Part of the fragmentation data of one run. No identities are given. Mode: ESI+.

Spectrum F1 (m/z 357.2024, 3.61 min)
Dominant [> 33 %]: m/z 136.075
Intermediate [8–33 %]: m/z 91.053,95.049,119.048,131.001,137.077,149.011,167.022,187.027,205.039,239.150,243.052,261.064,275.151
Minor [≤ 8 %]: m/z 112.087,113.056,115.086,147.043,151.006,169.018,185.102,274.186,281.071,292.177,295.159,299.079,321.159,338.189

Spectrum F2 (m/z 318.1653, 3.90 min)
Dominant [> 33 %]: m/z 107.086,149.062,181.040,189.047,207.052,207.078,251.080,277.098,315.658,316.157

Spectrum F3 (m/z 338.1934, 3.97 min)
Dominant [> 33 %]: m/z 89.060,123.043,174.072,189.044,197.089,207.055,218.094,225.093,233.071,240.117,251.080,277.096,293.144,315.155
Intermediate [8–33 %]: m/z 145.017,161.064,166.061,181.035,205.090,321.121

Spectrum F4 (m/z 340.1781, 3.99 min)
Dominant [> 33 %]: m/z 120.081,123.045,129.104,133.083,158.998,167.093,197.105,207.054,208.068,214.125,225.099,296.132,340.179
Intermediate [8–33 %]: m/z 150.062,179.094,277.093,337.667

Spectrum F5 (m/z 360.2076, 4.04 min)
Dominant [> 33 %]: m/z 89.058,99.045,133.088,144.074,145.050,159.065,163.026,177.111,202.108,207.051,216.121,217.127,233.066,251.083,277.097,315.160,337.168
Intermediate [8–33 %]: m/z 127.036,218.102,293.136,337.673

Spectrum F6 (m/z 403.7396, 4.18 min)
Dominant [> 33 %]: m/z 89.060,133.085,177.113
Intermediate [8–33 %]: m/z 131.003,149.011,233.075,240.111,381.196

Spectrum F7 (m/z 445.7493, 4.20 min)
Dominant [> 33 %]: m/z 233.078
Intermediate [8–33 %]: m/z 133.085,234.078
Minor [≤ 8 %]: m/z 87.044,89.059,99.045,111.043,144.078,340.162,347.175,375.196,391.204,393.210,419.230,435.216

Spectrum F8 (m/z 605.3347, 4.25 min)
Dominant [> 33 %]: m/z 216.097,287.135
Intermediate [8–33 %]: m/z 188.102,233.127,242.113,261.123,288.139,355.199
Minor [≤ 8 %]: m/z 129.064,136.074,158.092,171.076,172.071,199.072,217.100,234.133,259.140,263.139,269.124,295.165,360.191,372.225,400.218,402.215,405.729,434.238,499.268,516.293

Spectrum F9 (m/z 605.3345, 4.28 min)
Dominant [> 33 %]: m/z 216.097,287.134
Intermediate [8–33 %]: m/z 188.102,217.100,233.128,261.122,288.137
Minor [≤ 8 %]: m/z 129.066,136.074,171.076,172.071,186.086,198.085,199.072,242.114,259.140,355.199,360.192,372.225,400.221,402.212,405.728,406.229,434.242,451.268,499.267,516.292,550.337

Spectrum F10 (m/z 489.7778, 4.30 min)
Dominant [> 33 %]: m/z 86.097,89.059,129.055,155.073,173.126,177.113,226.119,229.153,230.153,326.209,340.163,341.164,347.166,391.200,393.209,437.232,453.246,479.245,481.256
Intermediate [8–33 %]: m/z 99.046,349.182

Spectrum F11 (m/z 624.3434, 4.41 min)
Dominant [> 33 %]: m/z 622.029
Intermediate [8–33 %]: m/z 540.006
Minor [≤ 8 %]: m/z 183.113,201.123,229.119,331.953,393.971,413.974,415.972,455.986,475.992,477.989,541.013,558.017

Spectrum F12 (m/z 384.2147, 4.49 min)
Dominant [> 33 %]: m/z 184.073
Intermediate [8–33 %]: m/z 86.097,102.089,104.106,125.000,201.146
Minor [≤ 8 %]: m/z 110.069,145.050,185.076,202.107,366.204,384.217

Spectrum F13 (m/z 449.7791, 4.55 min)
Dominant [> 33 %]: m/z 430.257
Intermediate [8–33 %]: m/z 70.063,86.096,118.087,142.096,169.108,183.149,186.134,197.101,214.127,231.169,278.155,294.155,413.229,431.261,441.225
Minor [≤ 8 %]: m/z 72.082,112.087,120.082,127.087,155.082,156.095,157.107,185.164,245.127,274.160,311.184,414.225

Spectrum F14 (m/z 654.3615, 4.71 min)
Dominant [> 33 %]: m/z 120.080,219.148,247.144
Intermediate [8–33 %]: m/z 175.118,217.133,220.153,227.101,245.128,248.144,305.161,326.173,346.213,421.254,446.239,647.349,648.354
Minor [≤ 8 %]: m/z 72.082,121.085,171.109,324.179,347.214,404.231,417.250,418.253,446.741,481.755,482.259,630.330

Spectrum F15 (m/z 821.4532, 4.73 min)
Dominant [> 33 %]: m/z 226.118,355.162,736.400,736.900
Intermediate [8–33 %]: m/z 115.084,143.117,198.124,322.187,356.163,454.232,624.336,727.879,728.388,737.406,737.898,791.438,821.452
Minor [≤ 8 %]: m/z 203.053,227.119,230.115,435.272,455.236,525.273,567.315,596.333,653.857,662.406,679.370

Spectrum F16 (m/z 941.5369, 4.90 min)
Dominant [> 33 %]: m/z 136.075,292.128,421.171,941.538
Intermediate [8–33 %]: m/z 169.133,181.096,197.128,211.144,231.170,258.108,275.102,293.131,310.212,324.228,422.174,441.307,615.870,617.293,730.377,730.952,731.378,731.455,731.956,787.397,825.953,826.456,882.496,882.997

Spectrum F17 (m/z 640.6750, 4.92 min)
Dominant [> 33 %]: m/z 136.076
Intermediate [8–33 %]: m/z 169.133,181.095,230.110,275.105,292.128,554.245
Minor [≤ 8 %]: m/z 137.075,147.046,198.131,199.106,526.258,560.252,563.957,580.306,583.225,595.815

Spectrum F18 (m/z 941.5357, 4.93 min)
Dominant [> 33 %]: m/z 136.075,292.128,421.172,441.306,941.536
Intermediate [8–33 %]: m/z 169.133,181.097,183.149,197.127,211.144,231.170,258.108,264.134,275.102,293.132,310.212,324.226,422.175,615.873,617.291,730.378,730.953,731.383,731.455,825.954,826.455,882.495,882.998

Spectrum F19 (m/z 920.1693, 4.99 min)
Dominant [> 33 %]: m/z 166.051,265.121,453.246,491.215,583.326,653.361
Intermediate [8–33 %]: m/z 197.130,226.116,227.101,296.196,326.173,340.161,395.269,425.255,454.250,455.267,472.293,492.220,540.274,584.322,635.348,636.344,638.347,654.365,682.394,834.479,908.487,909.490

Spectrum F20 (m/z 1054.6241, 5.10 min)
Dominant [> 33 %]: m/z 647.340,1054.619
Intermediate [8–33 %]: m/z 136.075,181.097,199.180,211.145,227.174,231.171,258.109,292.129,324.224,390.238,407.267,421.173,441.307,518.298,534.255,619.344,648.344,730.953,731.454,843.462,939.040,939.541,940.044,956.550,995.581,996.082

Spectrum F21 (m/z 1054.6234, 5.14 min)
Dominant [> 33 %]: m/z 227.175,292.129,421.172,441.308,647.341,1054.621
Intermediate [8–33 %]: m/z 136.074,181.097,199.180,211.143,231.172,258.108,324.227,390.240,407.267,518.297,534.255,619.347,648.345,730.949,731.454,843.461,939.542,940.047,941.035,956.547,995.581,996.081

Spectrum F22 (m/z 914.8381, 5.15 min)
Dominant [> 33 %]: m/z 227.102,326.171,340.162,453.247,475.222,583.324,638.352,653.362
Intermediate [8–33 %]: m/z 150.059,199.107,226.118,249.127,296.198,342.180,425.253,454.247,455.264,472.290,476.223,537.305,540.278,584.327,635.352,636.345,654.364,809.422,834.472,908.488

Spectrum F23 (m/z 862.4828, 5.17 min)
Dominant [> 33 %]: m/z 862.482
Intermediate [8–33 %]: m/z 231.171,437.204,441.311
Minor [≤ 8 %]: m/z 86.096,169.135,183.147,324.233,338.136,339.164,409.210,438.210,550.283,630.841,812.437,812.959

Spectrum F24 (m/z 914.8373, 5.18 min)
Dominant [> 33 %]: m/z 227.102,326.171,340.160,453.245,455.264,475.222,583.325,584.329,638.353,653.363
Intermediate [8–33 %]: m/z 150.057,197.128,199.108,226.118,249.127,296.198,342.180,425.256,454.247,472.290,476.226,537.300,540.276,635.352,636.341,654.364,809.419,908.482

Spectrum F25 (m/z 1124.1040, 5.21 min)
Dominant [> 33 %]: m/z 227.102,326.171,475.223,583.324,638.351,1057.542
Intermediate [8–33 %]: m/z 197.128,199.108,249.126,296.196,340.160,342.181,409.246,453.244,455.264,472.294,476.224,537.305,555.323,584.328,620.343,639.351,728.394,809.422,891.463,908.488,1032.611,1058.543

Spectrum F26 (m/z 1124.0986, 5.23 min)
Dominant [> 33 %]: m/z 227.103,326.171,455.265,475.223,583.326,584.327,638.352
Intermediate [8–33 %]: m/z 197.128,199.107,200.103,230.113,249.126,296.196,340.162,342.180,395.264,409.240,453.246,476.225,491.218,537.304,629.328,728.394,809.412,891.453,908.489,1057.539,1058.547

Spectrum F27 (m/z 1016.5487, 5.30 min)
Dominant [> 33 %]: m/z 201.123,227.102,300.190,326.170,455.265,475.221,583.323,584.329
Intermediate [8–33 %]: m/z 169.133,173.128,197.131,199.107,249.126,296.198,308.197,340.163,342.178,463.259,472.294,476.224,537.298,620.341,638.353,639.358,809.418,908.503,977.575,988.527

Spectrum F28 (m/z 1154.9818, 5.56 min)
Dominant [> 33 %]: m/z 231.169,421.174,441.305,519.260,604.317,604.818,677.849,678.347,730.952,731.456,734.393,734.894,735.390,790.933,791.439,1001.020,1001.518,1002.020,1151.698,1152.695
Intermediate [8–33 %]: m/z 143.117,169.134,292.129,442.313,519.765,649.340,678.851,1094.681

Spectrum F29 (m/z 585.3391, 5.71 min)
Dominant [> 33 %]: m/z 216.123,371.216,585.339
Intermediate [8–33 %]: m/z 123.117,202.107,217.127,324.214,331.187,372.222
Minor [≤ 8 %]: m/z 115.040,124.119,159.063,176.092,203.112,242.136,325.224

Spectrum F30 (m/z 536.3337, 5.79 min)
Dominant [> 33 %]: m/z 184.073,518.325
Intermediate [8–33 %]: m/z 104.106,481.086,500.247,519.326
Minor [≤ 8 %]: m/z 86.097,124.999,133.092,279.026,425.097,500.311

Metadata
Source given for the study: food metagenome
Mass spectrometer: maXis
Study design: Untargeted LC-MS/MS metabolomics of non-fermented liquid foods and beverages such as sauces, juices, milks and sodas, from the Global FoodOmics project. Samples are ethanol extracts of diverse food items, with blanks and a standard mix as controls.
This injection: material: Infant_formula_NFS; method: C18 RP-UHPLC, positive mode, maXis Impact; extract: ethanol
Project: GFOP - Food - Plate8 normalLQ
Repository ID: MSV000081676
